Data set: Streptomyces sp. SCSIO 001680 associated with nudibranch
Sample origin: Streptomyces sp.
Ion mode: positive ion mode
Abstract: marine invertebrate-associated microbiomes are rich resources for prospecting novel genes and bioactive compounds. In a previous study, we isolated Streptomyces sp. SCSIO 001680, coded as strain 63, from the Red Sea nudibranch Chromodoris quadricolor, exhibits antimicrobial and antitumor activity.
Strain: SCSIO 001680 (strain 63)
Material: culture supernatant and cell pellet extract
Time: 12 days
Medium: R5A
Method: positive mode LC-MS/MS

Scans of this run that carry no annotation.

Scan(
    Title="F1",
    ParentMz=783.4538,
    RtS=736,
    masses=[783.4475,721.4489,407.2175,331.2088,263.1927,179.1551,139.1380,137.1232,123.1499,109.1410],
    heights=[26,24,25,40,100,28,25,68,29,27]
)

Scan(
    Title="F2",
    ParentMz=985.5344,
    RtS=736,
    masses=[985.5292,967.5213,941.5402,923.5284,905.5175,263.1933],
    heights=[93,8,15,100,7,1]
)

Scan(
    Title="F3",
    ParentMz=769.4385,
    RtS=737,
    masses=[769.4341,407.2165,331.2086,263.1926,179.1553,153.1119,149.1549,137.1231,123.1499,109.1410],
    heights=[30,34,28,100,21,19,18,45,19,18]
)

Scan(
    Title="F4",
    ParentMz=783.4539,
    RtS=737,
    masses=[783.4482,721.4481,407.2166,331.2091,263.1927,179.1552,149.1544,137.1230,123.1498,109.1410],
    heights=[24,25,23,36,100,28,19,58,24,23]
)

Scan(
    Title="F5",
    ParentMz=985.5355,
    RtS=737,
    masses=[985.5303,967.5213,941.5400,923.5295,905.5211],
    heights=[91,7,14,100,6]
)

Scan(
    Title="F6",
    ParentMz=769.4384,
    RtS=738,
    masses=[769.4340,407.2165,331.2084,264.1962,263.1926,179.1554,153.1119,149.1549,137.1230,123.1500],
    heights=[32,35,29,16,100,20,19,17,46,18]
)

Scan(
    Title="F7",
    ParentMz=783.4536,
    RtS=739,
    masses=[783.4477,721.4500,407.2170,331.2083,263.1926,179.1548,149.1544,139.1379,137.1230,123.1498],
    heights=[23,24,23,37,100,24,19,20,63,23]
)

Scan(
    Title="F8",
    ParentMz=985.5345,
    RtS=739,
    masses=[985.5291,967.5201,941.5391,923.5284,905.5184],
    heights=[92,7,14,100,7]
)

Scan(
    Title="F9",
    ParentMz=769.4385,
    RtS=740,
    masses=[769.4340,407.2165,331.2083,264.1961,263.1925,179.1551,153.1118,149.1548,137.1230,123.1499],
    heights=[33,34,29,17,100,21,21,17,47,20]
)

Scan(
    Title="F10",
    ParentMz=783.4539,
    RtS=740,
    masses=[783.4496,721.4492,331.2086,263.1931,179.1552,149.1544,139.1381,137.1231,123.1496,109.1413],
    heights=[27,26,35,100,25,25,23,64,25,25]
)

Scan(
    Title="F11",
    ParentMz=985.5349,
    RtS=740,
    masses=[985.5316,967.5226,941.5393,923.5308,905.5194],
    heights=[91,7,14,100,6]
)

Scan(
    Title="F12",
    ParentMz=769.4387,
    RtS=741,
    masses=[769.4332,407.2165,331.2088,263.1926,179.1551,153.1118,139.1378,137.1230,123.1497,109.1411],
    heights=[29,27,25,100,23,28,18,48,19,24]
)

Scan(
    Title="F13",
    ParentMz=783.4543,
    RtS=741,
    masses=[783.4478,721.4490,407.2162,331.2085,263.1929,179.1555,139.1383,137.1234,123.1497,109.1415],
    heights=[25,20,21,34,100,24,22,60,23,30]
)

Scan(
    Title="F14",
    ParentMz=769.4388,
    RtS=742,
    masses=[769.4324,331.2090,263.1929,179.1551,153.1118,149.1546,137.1230,123.1497,109.1411,99.1257],
    heights=[30,22,100,29,45,21,50,22,43,21]
)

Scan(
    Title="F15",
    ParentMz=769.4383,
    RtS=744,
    masses=[769.4327,331.2090,263.1923,223.1702,179.1552,153.1116,149.1548,137.1228,123.1497,109.1408],
    heights=[36,20,100,18,32,56,19,45,19,55]
)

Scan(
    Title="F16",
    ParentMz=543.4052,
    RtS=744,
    masses=[345.2542,327.2462,212.1460,196.1564,181.2068,163.2010,147.1365,130.1161],
    heights=[23,45,26,20,6,5,20,100]
)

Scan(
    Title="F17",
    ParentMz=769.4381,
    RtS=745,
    masses=[769.4320,263.1919,223.1694,179.1550,153.1114,149.1544,139.1371,137.1227,123.1497,109.1407],
    heights=[36,100,22,34,65,19,18,35,18,58]
)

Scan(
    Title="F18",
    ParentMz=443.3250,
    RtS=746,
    masses=[443.3228,425.3129,167.1223,149.1179,139.1376],
    heights=[79,10,100,15,48]
)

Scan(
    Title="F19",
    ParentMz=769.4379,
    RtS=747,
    masses=[769.4318,263.1926,223.1697,179.1550,153.1117,149.1548,137.1231,123.1496,109.1410,99.1256],
    heights=[38,100,24,34,69,21,36,19,66,19]
)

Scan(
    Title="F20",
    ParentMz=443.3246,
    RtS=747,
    masses=[443.3225,425.3132,223.1699,167.1224,149.1178,139.1380,83.1049],
    heights=[84,11,4,100,16,49,4]
)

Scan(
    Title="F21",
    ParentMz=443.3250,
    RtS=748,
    masses=[443.3225,425.3135,317.2315,235.1681,181.1343,167.1223,149.1189,139.1378],
    heights=[83,10,3,3,4,100,11,45]
)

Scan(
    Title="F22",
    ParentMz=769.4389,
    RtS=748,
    masses=[769.4319,263.1923,223.1693,179.1552,153.1116,149.1544,137.1230,123.1493,109.1408,99.1257],
    heights=[36,100,21,36,79,18,34,18,70,17]
)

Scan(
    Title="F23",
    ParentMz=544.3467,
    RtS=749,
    masses=[544.3430,542.3300,327.2467,212.1463,196.1554,183.1514,173.1328,156.1363,130.1160],
    heights=[100,46,21,60,45,12,13,35,43]
)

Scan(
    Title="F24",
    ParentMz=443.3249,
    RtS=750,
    masses=[443.3223,425.3138,303.2171,235.1657,209.1566,181.1334,167.1222,149.1182,139.1375],
    heights=[78,12,2,2,3,4,100,14,51]
)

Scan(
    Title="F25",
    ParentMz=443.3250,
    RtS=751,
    masses=[443.3219,425.3127,317.2319,223.1700,181.1334,167.1224,151.1321,149.1179,139.1376,133.1662],
    heights=[70,10,3,3,4,100,2,13,51,4]
)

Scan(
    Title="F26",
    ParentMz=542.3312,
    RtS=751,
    masses=[542.3279,327.2462,212.1458,210.1669,196.1552,182.1435,173.1337,168.1327,156.1363,130.1162],
    heights=[100,14,54,15,36,9,11,7,26,29]
)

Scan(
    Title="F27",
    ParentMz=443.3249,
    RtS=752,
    masses=[443.3222,425.3124,317.2314,303.2167,223.1699,203.2212,167.1226,149.1183,139.1379],
    heights=[71,10,3,2,2,2,100,15,53]
)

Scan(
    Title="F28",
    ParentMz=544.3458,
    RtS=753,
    masses=[544.3427,526.3348,226.1601,212.1467,210.1677,196.1556,182.1447,174.1411,173.1340,156.1367],
    heights=[100,22,9,58,26,49,13,9,13,25]
)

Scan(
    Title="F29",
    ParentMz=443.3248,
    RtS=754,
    masses=[443.3231,425.3143,317.2303,223.1691,181.1334,167.1225,149.1184,139.1379],
    heights=[74,10,4,3,3,100,12,49]
)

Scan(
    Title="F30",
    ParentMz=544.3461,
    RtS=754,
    masses=[544.3442,542.3290,526.3346,226.1590,212.1466,210.1672,196.1558,172.1257,156.1371,134.1244],
    heights=[100,26,21,9,54,26,37,13,27,12]
)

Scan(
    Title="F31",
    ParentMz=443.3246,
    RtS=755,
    masses=[443.3227,425.3140,317.2319,167.1224,149.1913,149.1184,140.1414,139.1376,135.1808,133.1665],
    heights=[83,11,4,100,4,13,4,48,5,4]
)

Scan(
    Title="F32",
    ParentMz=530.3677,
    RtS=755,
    masses=[530.3651,512.3563,226.1581,212.1461,210.1681,196.1557,186.1379,174.1409,172.1262,156.1366],
    heights=[100,22,10,26,13,20,13,11,17,21]
)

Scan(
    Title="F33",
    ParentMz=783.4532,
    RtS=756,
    masses=[783.4473,721.4490,331.2081,263.1926,179.1553,149.1543,139.1383,137.1228,123.1497,109.1413],
    heights=[24,26,35,100,32,19,21,67,31,28]
)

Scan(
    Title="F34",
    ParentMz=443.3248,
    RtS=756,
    masses=[443.3226,425.3136,317.2319,181.1338,167.1223,149.1181,139.1375,135.1808,133.1664,121.1348],
    heights=[76,11,4,3,100,13,48,5,4,5]
)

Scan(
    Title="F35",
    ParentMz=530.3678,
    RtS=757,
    masses=[530.3643,512.3556,226.1586,212.1466,210.1676,196.1562,186.1377,174.1408,172.1259,156.1369],
    heights=[100,20,12,33,11,21,9,11,18,22]
)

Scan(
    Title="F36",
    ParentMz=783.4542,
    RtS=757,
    masses=[783.4507,721.4495,407.2169,331.2087,263.1927,179.1543,151.1332,139.1377,137.1229,123.1496],
    heights=[30,24,21,40,100,27,19,23,66,24]
)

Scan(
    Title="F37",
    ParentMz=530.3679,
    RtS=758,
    masses=[530.3644,512.3552,226.1589,212.1461,210.1671,196.1557,186.1380,174.1407,172.1254,156.1367],
    heights=[100,22,11,35,16,21,9,12,19,24]
)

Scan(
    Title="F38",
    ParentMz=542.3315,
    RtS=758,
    masses=[542.3281,226.1583,212.1468,208.1514,196.1561,194.1412,182.1441,174.1411,172.1263,156.1369],
    heights=[100,13,37,6,27,7,9,10,14,31]
)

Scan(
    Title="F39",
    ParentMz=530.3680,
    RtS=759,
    masses=[530.3643,512.3550,226.1582,212.1460,210.1673,196.1556,186.1381,174.1410,172.1264,156.1365],
    heights=[100,25,17,39,16,25,18,14,19,26]
)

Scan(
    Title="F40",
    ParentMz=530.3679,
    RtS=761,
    masses=[530.3644,512.3543,226.1583,212.1463,210.1671,196.1555,186.1370,174.1416,172.1259,156.1364],
    heights=[100,21,13,35,15,23,12,14,21,26]
)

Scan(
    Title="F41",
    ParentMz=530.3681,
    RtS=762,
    masses=[530.3644,512.3550,494.3451,226.1584,212.1458,210.1680,196.1553,174.1411,172.1261,156.1369],
    heights=[100,25,9,14,38,18,22,11,19,25]
)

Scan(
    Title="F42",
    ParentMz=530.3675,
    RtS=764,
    masses=[530.3652,512.3552,494.3464,226.1588,212.1464,210.1675,196.1556,174.1414,172.1263,156.1366],
    heights=[100,25,8,11,33,15,23,10,16,22]
)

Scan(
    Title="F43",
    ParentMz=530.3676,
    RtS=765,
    masses=[530.3646,512.3544,226.1582,212.1460,210.1674,196.1554,194.1403,174.1409,172.1261,156.1363],
    heights=[100,31,14,37,17,26,8,12,20,25]
)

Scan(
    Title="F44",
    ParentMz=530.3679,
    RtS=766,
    masses=[530.3647,512.3545,494.3452,226.1589,212.1467,210.1670,196.1555,174.1409,172.1261,156.1365],
    heights=[100,55,11,19,56,23,33,15,25,30]
)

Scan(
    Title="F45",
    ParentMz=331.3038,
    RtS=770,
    masses=[313.2946,239.2706,167.0858,149.0818],
    heights=[32,7,27,100]
)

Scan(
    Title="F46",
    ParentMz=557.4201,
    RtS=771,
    masses=[557.4181,359.2690,345.2547,341.2611,327.2463,310.2214,198.2294,181.2074,147.1358,130.1161],
    heights=[22,14,13,33,23,5,5,5,27,100]
)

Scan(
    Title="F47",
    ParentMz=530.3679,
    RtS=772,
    masses=[530.3657,512.3560,494.3450,226.1595,212.1464,210.1671,196.1556,174.1409,172.1256,156.1365],
    heights=[45,100,13,14,47,18,26,12,20,25]
)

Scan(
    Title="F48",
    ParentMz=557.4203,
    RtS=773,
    masses=[557.4164,345.2557,341.2613,327.2469,212.2398,147.1359,130.1161],
    heights=[22,15,33,30,6,24,100]
)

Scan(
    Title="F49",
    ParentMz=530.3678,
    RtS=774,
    masses=[530.3644,512.3544,322.1994,226.1598,212.1459,196.1557,182.1425,174.1410,172.1264,156.1367],
    heights=[58,100,15,17,56,25,8,11,22,28]
)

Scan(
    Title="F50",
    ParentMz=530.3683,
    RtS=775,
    masses=[530.3641,512.3547,226.1579,212.1461,196.1549,194.1389,174.1406,172.1258,156.1363,135.1806],
    heights=[100,78,14,55,28,9,14,20,30,8]
)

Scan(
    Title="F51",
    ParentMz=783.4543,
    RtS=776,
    masses=[783.4468,331.2080,263.1917,179.1547,153.1119,149.1549,139.1372,137.1230,123.1495,109.1406],
    heights=[36,24,100,26,35,27,22,61,27,41]
)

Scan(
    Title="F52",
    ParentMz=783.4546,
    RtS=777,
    masses=[783.4506,331.2086,263.1926,193.1665,179.1551,153.1117,149.1544,137.1226,123.1500,109.1412],
    heights=[29,33,100,19,23,34,26,57,22,33]
)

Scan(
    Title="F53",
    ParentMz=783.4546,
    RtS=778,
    masses=[783.4481,331.2073,263.1926,179.1551,153.1117,149.1550,139.1376,137.1232,123.1494,109.1406],
    heights=[24,29,100,24,27,21,17,49,24,28]
)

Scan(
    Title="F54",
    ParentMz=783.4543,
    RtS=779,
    masses=[783.4504,363.2315,331.2090,263.1932,179.1553,153.1121,149.1546,137.1229,123.1499,109.1413],
    heights=[26,21,41,100,29,26,22,60,24,30]
)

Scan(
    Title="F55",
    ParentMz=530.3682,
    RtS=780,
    masses=[530.3654,512.3560,226.1580,212.1463,210.1676,196.1562,194.1406,174.1425,172.1270,156.1369],
    heights=[100,38,13,52,21,24,12,13,27,27]
)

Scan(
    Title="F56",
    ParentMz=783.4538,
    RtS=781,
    masses=[783.4485,363.2317,331.2085,263.1929,179.1552,149.1546,139.1375,137.1230,123.1498,109.1409],
    heights=[22,22,50,100,32,20,16,60,25,22]
)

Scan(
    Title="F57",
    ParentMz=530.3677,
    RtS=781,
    masses=[530.3651,512.3549,226.1590,212.1465,210.1684,196.1555,172.1262,156.1370,135.1808,119.1565],
    heights=[100,38,16,52,24,25,23,34,6,6]
)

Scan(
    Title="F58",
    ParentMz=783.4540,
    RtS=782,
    masses=[783.4484,363.2314,331.2091,263.1928,179.1550,149.1546,139.1375,137.1229,123.1497,109.1406],
    heights=[20,27,48,100,30,19,18,72,24,20]
)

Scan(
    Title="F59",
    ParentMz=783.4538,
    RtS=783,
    masses=[783.4493,407.2164,363.2309,331.2085,263.1925,179.1550,149.1544,139.1380,137.1229,123.1498],
    heights=[19,16,23,50,100,34,24,18,72,25]
)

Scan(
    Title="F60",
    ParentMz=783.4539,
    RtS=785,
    masses=[783.4493,363.2310,331.2083,263.1927,179.1549,149.1545,139.1373,137.1227,123.1496,109.1412],
    heights=[23,27,53,100,32,22,18,66,31,19]
)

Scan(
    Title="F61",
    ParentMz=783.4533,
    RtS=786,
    masses=[783.4473,363.2310,331.2081,263.1924,179.1550,149.1545,139.1373,137.1226,123.1499,109.1409],
    heights=[21,18,48,100,31,27,19,76,28,23]
)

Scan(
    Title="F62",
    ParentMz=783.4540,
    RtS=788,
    masses=[783.4476,721.4474,331.2080,263.1920,179.1550,149.1543,139.1375,137.1228,123.1492,109.1411],
    heights=[27,22,43,100,30,26,21,73,31,27]
)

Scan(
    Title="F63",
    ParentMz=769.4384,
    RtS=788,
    masses=[769.4330,643.3840,317.1948,263.1925,153.1120,149.1539,139.1381,137.1227,125.1642,109.1409],
    heights=[15,23,18,100,16,20,22,54,20,27]
)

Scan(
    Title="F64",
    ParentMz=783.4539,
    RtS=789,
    masses=[783.4485,721.4478,407.2166,331.2085,263.1923,179.1549,139.1377,137.1227,123.1497,109.1410],
    heights=[31,24,22,39,100,27,22,69,26,27]
)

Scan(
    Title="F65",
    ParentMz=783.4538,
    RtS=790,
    masses=[783.4478,721.4500,407.2170,331.2084,263.1922,179.1543,149.1544,139.1375,137.1226,123.1496],
    heights=[26,23,19,35,100,25,20,20,62,26]
)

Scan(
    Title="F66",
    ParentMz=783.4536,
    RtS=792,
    masses=[783.4479,721.4474,407.2163,331.2077,263.1923,179.1551,139.1376,137.1227,123.1495,109.1407],
    heights=[25,21,20,34,100,26,23,63,24,22]
)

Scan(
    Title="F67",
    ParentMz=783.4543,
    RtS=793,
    masses=[783.4489,721.4500,407.2169,331.2088,263.1928,179.1553,139.1377,137.1230,123.1499,109.1413],
    heights=[26,21,21,36,100,28,22,61,27,25]
)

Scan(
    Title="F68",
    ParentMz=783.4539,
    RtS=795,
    masses=[783.4494,721.4490,407.2172,331.2088,263.1927,179.1555,139.1376,137.1228,123.1498,109.1408],
    heights=[27,23,24,37,100,26,19,58,24,23]
)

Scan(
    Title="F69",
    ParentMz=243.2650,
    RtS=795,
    masses=[243.2640,187.2144,153.1850,139.1737,125.1638],
    heights=[100,7,6,5,6]
)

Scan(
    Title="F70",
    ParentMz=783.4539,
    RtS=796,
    masses=[783.4490,721.4497,407.2167,331.2083,263.1926,179.1553,139.1378,137.1229,123.1497,109.1409],
    heights=[24,22,22,34,100,30,24,66,27,24]
)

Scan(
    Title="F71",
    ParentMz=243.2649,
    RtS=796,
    masses=[243.2647,153.1837,117.1635,103.1550,97.1840,95.1697,85.1914,71.1855],
    heights=[100,6,5,14,6,11,19,8]
)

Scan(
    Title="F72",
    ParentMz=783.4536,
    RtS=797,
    masses=[783.4500,721.4500,407.2168,331.2086,263.1926,179.1550,139.1380,137.1231,123.1498,109.1412],
    heights=[24,23,24,36,100,27,23,68,27,26]
)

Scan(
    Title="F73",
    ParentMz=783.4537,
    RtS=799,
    masses=[783.4479,721.4481,407.2160,331.2077,263.1922,179.1546,139.1375,137.1226,123.1497,109.1408],
    heights=[23,21,22,38,100,28,24,66,26,25]
)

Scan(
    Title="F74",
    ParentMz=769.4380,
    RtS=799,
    masses=[769.4324,707.4309,349.2161,317.1950,263.1924,179.1546,139.1373,137.1224,123.1133,99.1252],
    heights=[44,30,26,35,100,40,23,42,40,27]
)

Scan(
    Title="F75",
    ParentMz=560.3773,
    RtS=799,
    masses=[560.3724,510.3388,346.2334,226.1575,212.1458,196.1551,182.1443,174.1409,172.1261,156.1364],
    heights=[100,7,5,11,31,17,5,15,15,20]
)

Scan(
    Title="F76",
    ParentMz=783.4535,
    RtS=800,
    masses=[783.4490,721.4497,407.2168,331.2080,263.1924,179.1549,139.1377,137.1229,123.1495,109.1406],
    heights=[24,22,23,36,100,26,24,64,27,25]
)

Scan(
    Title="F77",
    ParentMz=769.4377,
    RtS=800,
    masses=[769.4312,707.4326,393.2015,349.2171,317.1941,263.1924,179.1542,137.1231,123.1133,99.1255],
    heights=[42,28,23,30,35,100,38,29,44,24]
)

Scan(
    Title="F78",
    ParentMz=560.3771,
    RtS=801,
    masses=[560.3737,510.3401,226.1597,212.1460,196.1552,174.1405,172.1257,156.1367,133.1656,119.1568],
    heights=[100,8,10,26,13,10,13,23,4,4]
)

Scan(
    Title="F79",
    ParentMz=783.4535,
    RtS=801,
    masses=[783.4483,721.4498,407.2167,331.2083,263.1925,179.1550,139.1377,137.1228,123.1496,109.1409],
    heights=[25,24,23,36,100,27,23,64,24,23]
)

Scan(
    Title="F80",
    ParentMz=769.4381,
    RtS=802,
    masses=[769.4323,707.4330,643.3829,349.2172,317.1948,263.1924,179.1555,149.1550,137.1229,123.1132],
    heights=[38,25,25,29,37,100,36,24,32,49]
)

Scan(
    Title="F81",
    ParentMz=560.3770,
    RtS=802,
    masses=[560.3730,510.3392,346.2336,226.1590,212.1460,210.1675,196.1549,174.1409,172.1261,156.1367],
    heights=[100,8,6,9,28,10,13,11,14,16]
)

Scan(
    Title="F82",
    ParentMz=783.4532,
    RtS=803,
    masses=[783.4484,721.4487,407.2162,331.2080,263.1926,179.1552,139.1377,137.1229,123.1499,109.1410],
    heights=[24,24,25,39,100,28,23,69,28,26]
)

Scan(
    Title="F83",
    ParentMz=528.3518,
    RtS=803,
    masses=[528.3500,510.3409,322.1998,226.1588,212.1465,210.1676,196.1554,174.1410,172.1260,156.1368],
    heights=[100,17,8,12,35,14,21,8,15,22]
)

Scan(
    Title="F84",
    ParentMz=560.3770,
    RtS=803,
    masses=[560.3741,510.3393,346.2336,226.1587,212.1463,210.1677,196.1553,174.1407,172.1258,156.1366],
    heights=[100,7,6,11,28,12,14,13,11,21]
)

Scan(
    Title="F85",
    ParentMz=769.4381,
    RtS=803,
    masses=[769.4357,707.4352,611.3580,349.2183,317.1955,263.1932,179.1555,137.1229,123.1135,99.1257],
    heights=[39,23,24,28,33,100,36,34,43,24]
)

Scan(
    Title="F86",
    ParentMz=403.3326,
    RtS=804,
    masses=[403.3312,331.2809,187.1936,175.1981,159.1720,149.1913,141.1518,135.1815,125.1646,99.1255],
    heights=[100,19,9,6,10,16,12,16,26,28]
)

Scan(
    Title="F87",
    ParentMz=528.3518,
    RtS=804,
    masses=[528.3500,510.3401,322.1996,226.1593,212.1464,210.1674,196.1555,174.1408,172.1262,156.1367],
    heights=[100,17,8,9,27,12,16,6,10,16]
)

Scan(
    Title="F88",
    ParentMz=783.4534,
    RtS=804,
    masses=[783.4487,721.4503,407.2166,331.2085,263.1924,179.1549,139.1378,137.1229,123.1496,109.1408],
    heights=[26,28,25,38,100,25,21,60,23,21]
)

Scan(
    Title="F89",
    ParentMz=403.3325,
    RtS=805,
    masses=[403.3307,331.2800,313.2734,149.1912,147.1765,141.1526,135.1808,133.1661,125.1647,99.1256],
    heights=[100,13,13,11,13,12,18,16,24,28]
)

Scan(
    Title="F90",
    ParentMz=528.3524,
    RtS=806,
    masses=[528.3502,511.3429,510.3397,226.1586,212.1461,210.1672,196.1554,172.1260,157.1436,156.1365],
    heights=[100,8,22,8,26,11,15,10,9,14]
)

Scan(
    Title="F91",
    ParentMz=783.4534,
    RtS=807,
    masses=[783.4490,721.4492,407.2163,331.2080,263.1923,179.1549,139.1375,137.1227,123.1494,109.1408],
    heights=[25,27,29,41,100,25,21,63,24,23]
)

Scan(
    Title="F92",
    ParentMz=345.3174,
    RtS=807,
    masses=[327.3079,253.2838,235.2754,165.2167],
    heights=[100,16,17,10]
)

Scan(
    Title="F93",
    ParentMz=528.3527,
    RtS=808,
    masses=[528.3512,511.3437,510.3405,226.1589,212.1465,210.1678,196.1558,172.1264,157.1440,156.1369],
    heights=[100,9,25,8,28,12,16,11,11,15]
)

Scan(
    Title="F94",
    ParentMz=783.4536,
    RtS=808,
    masses=[783.4503,721.4508,625.3743,407.2171,331.2088,263.1927,179.1552,137.1229,123.1499,109.1410],
    heights=[27,26,21,29,40,100,24,58,24,23]
)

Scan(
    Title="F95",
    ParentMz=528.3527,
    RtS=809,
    masses=[528.3527,511.3452,510.3419,226.1596,212.1471,210.1684,196.1563,172.1268,157.1446,156.1373],
    heights=[100,10,27,9,30,13,17,12,12,17]
)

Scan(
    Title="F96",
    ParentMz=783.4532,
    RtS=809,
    masses=[783.4520,721.4524,407.2178,331.2095,263.1933,179.1556,139.1381,137.1232,123.1500,109.1412],
    heights=[26,28,28,40,100,25,21,60,24,22]
)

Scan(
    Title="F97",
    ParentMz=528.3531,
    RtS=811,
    masses=[528.3516,511.3438,510.3406,492.3306,212.1466,210.1678,196.1558,172.1264,157.1441,156.1369],
    heights=[100,12,35,12,35,15,20,14,14,19]
)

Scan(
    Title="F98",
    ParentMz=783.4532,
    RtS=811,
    masses=[783.4509,721.4504,407.2167,331.2087,263.1929,179.1550,139.1379,137.1230,123.1497,109.1409],
    heights=[27,27,28,38,100,25,21,59,23,21]
)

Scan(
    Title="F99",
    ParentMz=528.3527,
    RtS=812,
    masses=[528.3507,511.3430,510.3402,226.1587,212.1462,210.1674,196.1556,172.1262,157.1439,156.1367],
    heights=[100,9,24,8,27,12,15,11,10,15]
)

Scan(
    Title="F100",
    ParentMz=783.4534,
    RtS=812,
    masses=[783.4488,721.4500,625.3727,407.2156,331.2082,263.1922,179.1548,137.1228,123.1496,109.1409],
    heights=[28,29,22,28,39,100,24,60,24,21]
)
